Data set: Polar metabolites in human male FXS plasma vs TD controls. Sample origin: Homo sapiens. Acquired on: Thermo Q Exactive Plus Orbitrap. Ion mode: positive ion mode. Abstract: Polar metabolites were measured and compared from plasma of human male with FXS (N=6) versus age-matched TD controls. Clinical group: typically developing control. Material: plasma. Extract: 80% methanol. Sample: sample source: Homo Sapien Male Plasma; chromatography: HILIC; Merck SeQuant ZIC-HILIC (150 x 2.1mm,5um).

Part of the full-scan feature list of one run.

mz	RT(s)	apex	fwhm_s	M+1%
124.052	191	5.4e4	22	-
100.087	191	5.2e4	11	-
195.106	193	1.3e5	135	-
220.108	193	9.2e4	36	-
178.108	193	9.0e4	115	-
122.086	193	6.9e4	27	-
104.111	193	6.8e4	9	-
207.028	193	6.6e4	37	-
147.076	193	6.0e4	10	-
154.072	193	5.1e4	39	-
234.185	193	4.4e4	13	-
130.065	194	2.1e5	14	-
177.066	194	1.7e5	16	-
136.039	194	1.7e5	14	-
235.119	194	1.5e5	20	-
210.196	194	1.0e5	79	-
154.050	196	3.4e5	17	-
304.211	196	2.8e5	40	-
190.086	196	2.4e5	16	-
282.119	196	6.3e4	27	-
188.129	196	5.7e4	6	-
143.039	196	5.2e4	20	-
206.067	196	4.8e4	9	-
226.107	196	4.7e4	29	-
167.092	197	2.1e5	20	-
178.098	197	9.7e4	72	-
97.040	197	8.0e4	59	-
82.066	197	6.7e4	49	-
193.154	197	4.9e4	23	-
163.133	197	4.7e4	16	-
170.117	199	9.3e4	27	-
207.017	199	9.2e4	129	-
122.076	199	7.6e4	13	-
140.107	199	6.7e4	45	-
174.076	199	6.0e4	27	-
75.056	199	5.9e4	33	-
228.123	199	5.7e4	11	-
168.102	199	4.6e4	10	-
138.091	199	4.4e4	17	-
150.058	200	1.8e5	16	-
188.092	200	1.3e5	24	-
208.022	200	7.6e4	30	-
216.066	200	6.3e4	27	-
142.123	200	6.1e4	17	-
178.046	200	5.9e4	20	-
250.093	201	4.3e5	125	-
119.049	201	2.7e5	49	-
199.107	201	2.5e5	32	-
178.133	201	2.5e5	68	-
138.055	201	1.8e5	27	-
196.133	201	1.5e5	40	-
104.111	201	9.6e4	36	-
196.097	201	6.7e4	7	-
212.104	201	6.5e4	24	-
160.901	201	6.2e4	20	-
108.045	201	5.7e4	26	-
178.137	201	4.6e4	10	-
148.042	203	1.6e5	19	-
280.154	203	1.2e5	22	-
222.112	203	8.8e4	59	-
123.067	203	4.8e4	17	-
179.119	204	1.9e5	35	-
177.138	204	9.0e4	96	-
161.092	204	7.7e4	16	-
122.077	204	7.7e4	27	-
310.114	204	7.0e4	20	-
193.108	204	4.8e4	19	-
160.076	206	1.3e5	62	-
126.066	206	1.2e5	42	-
92.058	206	1.1e5	27	-
182.165	206	9.2e4	105	-
232.082	206	6.1e4	34	-
280.121	206	4.6e4	24	-
128.107	206	4.1e4	16	-
205.097	206	3.7e4	13	-
191.081	207	1.3e5	46	-
787.666	207	6.5e4	20	-
177.113	207	4.1e4	16	-
204.123	209	6.3e4	39	-
630.617	209	5.7e4	19	-
220.040	209	5.4e4	17	-
178.198	209	4.5e4	30	-
208.133	210	4.6e5	23	13
229.118	210	1.1e5	176	-
89.108	210	1.0e5	86	-
178.146	210	9.7e4	32	-
118.083	210	8.6e4	12	-
161.128	210	8.0e4	39	-
214.099	210	7.5e4	49	-
203.139	210	6.6e4	35	-
133.079	210	5.6e4	30	-
259.190	210	5.5e4	55	-
129.139	210	5.3e4	19	-
216.123	210	5.1e4	12	-
180.129	212	2.8e5	46	-
140.070	212	1.1e5	99	-
383.217	212	1.0e5	136	-
129.055	212	5.2e4	19	-
200.139	212	4.3e4	13	-
167.118	213	7.8e4	91	-
